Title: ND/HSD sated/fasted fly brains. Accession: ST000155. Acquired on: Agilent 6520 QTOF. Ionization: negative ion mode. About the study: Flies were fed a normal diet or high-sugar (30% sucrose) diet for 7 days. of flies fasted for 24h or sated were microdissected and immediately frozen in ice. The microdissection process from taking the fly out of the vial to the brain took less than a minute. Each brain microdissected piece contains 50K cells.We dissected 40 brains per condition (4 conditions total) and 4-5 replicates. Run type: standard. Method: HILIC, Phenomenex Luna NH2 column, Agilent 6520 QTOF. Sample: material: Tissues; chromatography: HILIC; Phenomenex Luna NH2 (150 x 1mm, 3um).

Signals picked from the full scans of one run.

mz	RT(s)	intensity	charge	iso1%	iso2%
138.938	2078	6.6e2	-	-	-
579.814	2080	6.0e2	-	-	-
233.046	2081	8.8e2	-	-	-
259.920	2081	8.0e2	-	-	-
311.902	2081	5.8e2	-	-	-
983.995	2082	1.2e3	-	-	-
214.914	2082	8.6e2	-	-	-
212.915	2082	6.1e2	-	-	-
261.061	2082	5.5e2	-	-	-
150.935	2083	8.3e2	-	-	-
358.879	2083	8.0e2	-	-	-
294.890	2083	6.7e2	-	-	-
275.106	2083	5.7e2	-	-	-
434.971	2083	5.6e2	-	-	-
143.107	2084	1.2e3	-	-	-
227.200	2084	7.2e2	-	-	-
374.853	2084	5.8e2	-	-	-
807.991	2084	5.6e2	-	-	-
194.938	2085	1.3e3	-	-	-
235.182	2085	1.0e3	-	-	-
274.881	2085	8.3e2	-	-	-
114.927	2085	5.6e2	-	-	-
285.100	2086	1.4e3	-	-	-
212.074	2086	5.7e2	-	-	-
254.904	2086	5.4e2	-	-	-
435.087	2087	8.0e2	-	-	-
1015.986	2088	7.7e2	-	-	-
417.072	2088	7.1e2	-	-	-
500.837	2088	6.7e2	-	-	-
1042.042	2089	6.5e2	-	-	-
209.069	2092	8.1e2	-	-	-
533.815	2092	5.8e2	-	-	-
192.903	2093	1.3e3	-	-	-
517.852	2093	5.8e2	-	-	-
177.038	2094	6.2e2	-	-	-
413.872	2095	7.3e2	-	-	-
314.903	2095	6.8e2	-	-	-
138.941	2095	6.3e2	-	-	-
283.265	2096	1.1e3	-	-	-
186.974	2096	8.1e2	-	-	-
260.920	2096	5.6e2	-	-	-
285.048	2097	8.9e2	-	-	-
1015.975	2097	6.2e2	-	-	-
257.924	2099	1.1e3	-	-	-
535.807	2102	9.1e2	-	-	-
457.834	2102	7.5e2	-	-	-
500.837	2102	6.5e2	-	-	-
253.020	2103	6.9e2	-	-	-
199.171	2103	6.8e2	-	-	-
114.925	2103	6.5e2	-	-	-
398.860	2104	1.3e3	-	-	-
209.067	2104	8.5e2	-	-	-
120.039	2105	7.9e2	-	-	-
274.878	2105	7.8e2	-	-	-
293.891	2105	6.7e2	-	-	-
214.911	2105	6.7e2	-	-	-
209.933	2105	6.5e2	-	-	-
458.825	2105	5.8e2	-	-	-
205.159	2106	5.9e2	-	-	-
435.086	2107	8.4e2	1	38	-
121.030	2107	7.4e2	-	-	-
274.883	2107	7.0e2	-	-	-
417.072	2107	6.5e2	-	-	-
455.833	2107	5.5e2	-	-	-
265.151	2108	8.9e2	-	-	-
214.915	2109	9.0e2	-	-	-
312.907	2110	1.4e3	-	-	-
536.808	2110	6.2e2	-	-	-
177.041	2111	8.5e2	-	-	-
1030.019	2111	7.6e2	-	-	-
1031.981	2111	5.6e2	-	-	-
727.992	2111	5.4e2	-	-	-
254.906	2112	5.6e2	-	-	-
293.893	2112	5.4e2	-	-	-
287.913	2113	6.8e2	-	-	-
171.139	2114	1.3e3	-	-	-
150.938	2114	7.6e2	-	-	-
249.022	2115	8.9e2	-	-	-
227.202	2115	5.4e2	-	-	-
414.872	2116	1.3e3	-	-	-
311.906	2116	5.5e2	-	-	-
214.911	2121	8.0e2	-	-	-
458.833	2121	6.3e2	-	-	-
135.970	2121	5.8e2	-	-	-
364.894	2123	5.5e2	-	-	-
364.888	2124	5.6e2	-	-	-
176.043	2127	1.4e3	-	-	-
414.876	2127	1.2e3	1	40	-
156.950	2127	9.8e2	-	-	-
194.939	2128	1.2e3	-	-	-
578.813	2129	9.0e2	-	-	-
138.941	2129	6.4e2	-	-	-
249.020	2130	8.4e2	-	-	-
247.047	2131	8.5e2	-	-	-
312.909	2132	8.3e2	-	-	-
356.998	2133	6.3e2	-	-	-
706.996	2133	5.7e2	-	-	-
259.922	2134	7.0e2	-	-	-
293.890	2135	7.2e2	-	-	-
176.929	2136	7.2e2	-	-	-
253.018	2136	6.5e2	-	-	-
254.903	2136	5.9e2	-	-	-
285.101	2137	1.2e3	-	-	-
121.032	2139	7.3e2	-	-	-
380.906	2140	8.2e2	-	-	-
274.881	2141	7.4e2	-	-	-
114.928	2141	6.3e2	-	-	-
156.948	2142	1.1e3	-	-	-
137.936	2142	6.3e2	-	-	-
578.819	2143	7.9e2	-	-	-
138.940	2143	6.5e2	-	-	-
283.264	2144	1.3e3	-	-	-
285.047	2144	1.0e3	-	-	-
247.050	2144	9.1e2	-	-	-
294.888	2144	7.8e2	-	-	-
318.890	2144	6.2e2	-	-	-
312.905	2145	1.1e3	-	-	-
287.911	2145	6.6e2	-	-	-
134.973	2145	6.0e2	-	-	-
270.881	2147	1.4e3	-	-	-
233.042	2148	8.3e2	-	-	-
150.937	2148	7.5e2	-	-	-
121.029	2148	6.6e2	-	-	-
536.806	2149	5.5e2	-	-	-
294.894	2150	5.6e2	-	-	-
1015.983	2154	8.5e2	-	-	-
287.915	2155	5.8e2	-	-	-
209.068	2159	7.0e2	-	-	-
435.085	2159	5.5e2	-	-	-
475.839	2160	1.2e3	-	-	-
257.926	2160	8.3e2	-	-	-
114.927	2160	7.2e2	-	-	-
233.046	2161	1.3e3	-	-	-
234.924	2161	1.2e3	-	-	-
285.043	2161	1.1e3	-	-	-
265.149	2161	9.3e2	-	-	-
293.892	2162	7.1e2	-	-	-
535.811	2162	7.1e2	-	-	-
137.935	2162	6.0e2	-	-	-
176.931	2163	5.4e2	-	-	-
358.878	2164	8.1e2	-	-	-
312.905	2165	1.2e3	-	-	-
150.936	2165	9.1e2	-	-	-
141.016	2166	7.9e2	-	-	-
261.058	2167	7.3e2	-	-	-
212.073	2167	6.7e2	-	-	-
283.266	2168	1.1e3	-	-	-
234.921	2168	1.1e3	-	-	-
473.846	2168	1.0e3	-	-	-
138.937	2168	7.5e2	-	-	-
212.913	2168	6.0e2	-	-	-
209.933	2168	5.6e2	-	-	-
457.831	2170	6.5e2	-	-	-
311.908	2170	6.2e2	-	-	-
177.041	2171	8.9e2	-	-	-
253.020	2171	7.5e2	-	-	-
318.886	2171	7.5e2	-	-	-
98.954	2171	6.8e2	-	-	-
155.947	2172	1.4e3	-	-	-
274.880	2172	8.0e2	-	-	-
984.003	2172	8.0e2	-	-	-
120.038	2172	7.9e2	-	-	-
287.910	2172	7.7e2	-	-	-
186.971	2172	7.6e2	-	-	-
330.919	2172	6.5e2	-	-	-
997.013	2173	1.4e3	-	-	-
356.994	2174	9.6e2	-	-	-
198.952	2174	6.5e2	-	-	-
209.065	2174	5.5e2	-	-	-
199.169	2175	7.6e2	-	-	-
311.904	2175	6.3e2	-	-	-
135.969	2175	5.6e2	-	-	-
536.805	2176	6.7e2	-	-	-
417.075	2178	7.7e2	-	-	-
247.045	2180	1.1e3	-	-	-
214.908	2180	7.1e2	-	-	-
234.921	2182	1.3e3	-	-	-
535.805	2182	6.0e2	-	-	-
364.891	2184	7.3e2	-	-	-
152.932	2184	5.4e2	-	-	-
272.880	2185	5.6e2	-	-	-
209.070	2186	7.4e2	-	-	-
259.919	2186	6.9e2	-	-	-
983.989	2187	1.2e3	-	-	-
233.044	2187	1.1e3	-	-	-
1030.013	2187	9.1e2	-	-	-
186.971	2187	8.1e2	-	-	-
1015.977	2187	6.4e2	-	-	-
414.876	2188	9.3e2	-	-	-
254.906	2188	6.9e2	-	-	-
234.924	2189	1.1e3	-	-	-
141.019	2189	7.1e2	-	-	-
380.902	2191	5.8e2	-	-	-
194.941	2192	1.3e3	-	-	-
138.936	2192	7.0e2	-	-	-
293.888	2192	6.4e2	-	-	-
212.915	2192	6.1e2	-	-	-
984.005	2193	7.8e2	-	-	-
1042.040	2196	5.9e2	-	-	-
247.051	2198	1.1e3	-	-	-
235.182	2198	9.6e2	-	-	-
94.980	2198	6.5e2	-	-	-
253.025	2198	6.4e2	-	-	-
176.979	2198	5.8e2	-	-	-
983.992	2199	6.7e2	-	-	-
1015.988	2200	8.1e2	1	30	-
212.073	2200	7.0e2	-	-	-
364.891	2200	6.2e2	-	-	-
196.903	2200	6.1e2	-	-	-
312.906	2201	1.2e3	-	-	-
234.920	2202	1.2e3	-	-	-
517.850	2202	6.4e2	-	-	-
578.811	2202	5.6e2	-	-	-
214.909	2204	8.3e2	-	-	-
287.912	2205	6.1e2	-	-	-
293.892	2207	6.7e2	-	-	-
247.045	2209	1.3e3	-	-	-
199.169	2210	6.6e2	-	-	-
473.841	2212	7.7e2	-	-	-
311.901	2212	5.8e2	-	-	-
212.077	2213	5.4e2	-	-	-
152.933	2215	6.1e2	-	-	-
234.923	2216	1.2e3	-	-	-
141.016	2216	8.0e2	-	-	-
193.054	2217	1.3e3	-	-	-
